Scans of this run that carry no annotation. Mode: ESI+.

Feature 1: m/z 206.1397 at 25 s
strong (>30%): 206.1384
medium (5-30%): 97.9648 121.9807 146.0684 158.1363 165.8508 177.0991 181.9491 183.1240 188.1290

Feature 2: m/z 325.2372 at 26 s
strong (>30%): 144.0981 155.0832 159.0285 166.0832 176.1243 240.9744 285.2756 323.1382
medium (5-30%): 103.0519 116.0756

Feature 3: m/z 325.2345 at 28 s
strong (>30%): 83.0147 146.1189 155.0460 160.1346 176.1284 285.2702 286.2866 307.1573 325.2331
medium (5-30%): 298.0188

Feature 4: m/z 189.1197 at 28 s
strong (>30%): 103.0822 115.0573 118.0653 127.0658 143.1169 144.1315 156.0313 165.9765 170.0598 177.1362

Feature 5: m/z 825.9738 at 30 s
strong (>30%): 205.0963 576.5733 681.3219 825.9713
medium (5-30%): 166.0817 194.0294 433.9312 581.9471 693.9311 694.0288

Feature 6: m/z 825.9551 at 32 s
strong (>30%): 825.9595
medium (5-30%): 198.0891 211.9901 244.7486 245.8988 299.9229 311.1601 351.2550 391.9449 581.3660

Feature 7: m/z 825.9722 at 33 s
strong (>30%): 167.9306 229.9424 248.9067 335.8964 337.8907 398.1030 471.9202 712.8757 806.0058 825.9661

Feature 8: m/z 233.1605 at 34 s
strong (>30%): 95.0907 102.1327 103.9569 126.1343 129.1628 160.9111 170.1246 215.1261 219.8559 231.1666

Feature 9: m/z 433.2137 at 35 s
strong (>30%): 188.0692 189.1184 205.0967 291.1774 303.1180 328.9557 356.3307 368.2275 376.2363 427.1263

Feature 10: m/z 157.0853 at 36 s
strong (>30%): 94.0418 106.9898 110.0736 117.0554 130.0600 131.9345 141.0873 157.0824

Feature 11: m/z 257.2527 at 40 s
strong (>30%): 82.0438 100.9876 110.0747 123.1174 159.0159 177.9077 178.9657 223.0453 238.2267 257.2492

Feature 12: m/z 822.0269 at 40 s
strong (>30%): 205.0933 349.9620 501.1865 528.8635 534.9676 543.8971 550.9041 685.0666 693.9550 738.9429

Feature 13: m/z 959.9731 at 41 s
strong (>30%): 126.0271 188.0690 453.9723 714.9232 738.1969 865.8981 958.0020 959.9659
medium (5-30%): 268.9977 532.7516

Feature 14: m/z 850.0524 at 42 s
strong (>30%): 223.0811 371.1125 592.0090 665.8124 759.8837 807.9967 809.0678 847.2841 850.0624
medium (5-30%): 553.0411

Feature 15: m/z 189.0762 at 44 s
strong (>30%): 115.0509 116.0457 118.0631 121.9728 125.9881 128.9549 130.0011 146.0600 148.9543 157.1021

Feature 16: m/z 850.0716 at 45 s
strong (>30%): 205.0991 341.0221 366.0389 543.7675 634.4371 655.5366 680.0291 691.9438 809.0337 822.0229

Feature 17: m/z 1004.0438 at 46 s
strong (>30%): 245.0882 283.1618 943.9900
medium (5-30%): 517.1406 602.7043 780.1606 835.4568 847.7071 879.9561 988.6886

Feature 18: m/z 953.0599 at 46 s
strong (>30%): 205.0991 245.9925 299.9321 515.9013 532.6873 548.1848 574.8162 860.6827 921.9984 922.0360

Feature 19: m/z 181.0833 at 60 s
strong (>30%): 122.0533 124.0445 130.9445 140.9666 141.9550 159.9660 165.0443 173.0992

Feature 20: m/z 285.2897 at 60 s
strong (>30%): 119.0859 187.1668 188.0663 198.0417 222.9593 223.0811 241.1815 242.1622 243.2318 251.0054

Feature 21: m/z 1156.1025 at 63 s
strong (>30%): 198.0921 235.0571 239.0907 240.1288 646.4025 896.4554 943.9760 1008.4594 1029.9580 1037.7130

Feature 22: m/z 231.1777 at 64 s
strong (>30%): 117.0705 117.9679 118.0803 123.0446 183.1125 196.9984 213.1595 219.0099 229.1160 229.1525

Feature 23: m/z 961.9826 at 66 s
strong (>30%): 941.5284 959.9448 959.9816
medium (5-30%): 424.9167 516.8058 558.0601 570.8346 661.8647 755.1354 847.0353

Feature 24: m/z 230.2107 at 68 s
strong (>30%): 77.9837 145.0530 158.9573 171.0892 171.1178 180.0698 183.1124 184.1193 190.9621 211.1336

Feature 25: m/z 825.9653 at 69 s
strong (>30%): 825.9686
medium (5-30%): 175.1133 243.2909 337.9168 583.0040 659.8903 727.4556 784.0290 794.5452 821.9892

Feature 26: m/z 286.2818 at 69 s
strong (>30%): 107.0846 128.1021 167.2146 229.1184 238.2238 243.2225 246.0300 258.2357 269.0663 284.0633

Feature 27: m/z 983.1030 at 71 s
strong (>30%): 922.0097 944.0002
medium (5-30%): 187.0742 328.3893 412.9783 509.2333 547.5232 635.2291 740.8864 935.9551

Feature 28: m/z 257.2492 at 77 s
strong (>30%): 125.0816 150.0517 167.1399 187.9977 195.1731 211.1103 219.2116 237.2211 255.1366 257.2483

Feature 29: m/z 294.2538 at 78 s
strong (>30%): 160.1327
medium (5-30%): 116.0671 124.0443 128.0368 136.0811 161.1360 173.0782 187.1749 209.9293 224.1136

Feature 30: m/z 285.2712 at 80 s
strong (>30%): 131.0036 147.9770 157.1219 165.0726 176.9454 192.9798 195.9272 223.9378 225.1037 247.2361

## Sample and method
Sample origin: Homo sapiens
Acquired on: maXis
Preparation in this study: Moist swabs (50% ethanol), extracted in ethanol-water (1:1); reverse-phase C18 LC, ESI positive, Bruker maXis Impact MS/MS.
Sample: clinical group: healthy; material: skin swab; method: electrospray ionization (positive), C18 reverse phase, maXis Impact; extract: ethanol-water (1:1)
Study: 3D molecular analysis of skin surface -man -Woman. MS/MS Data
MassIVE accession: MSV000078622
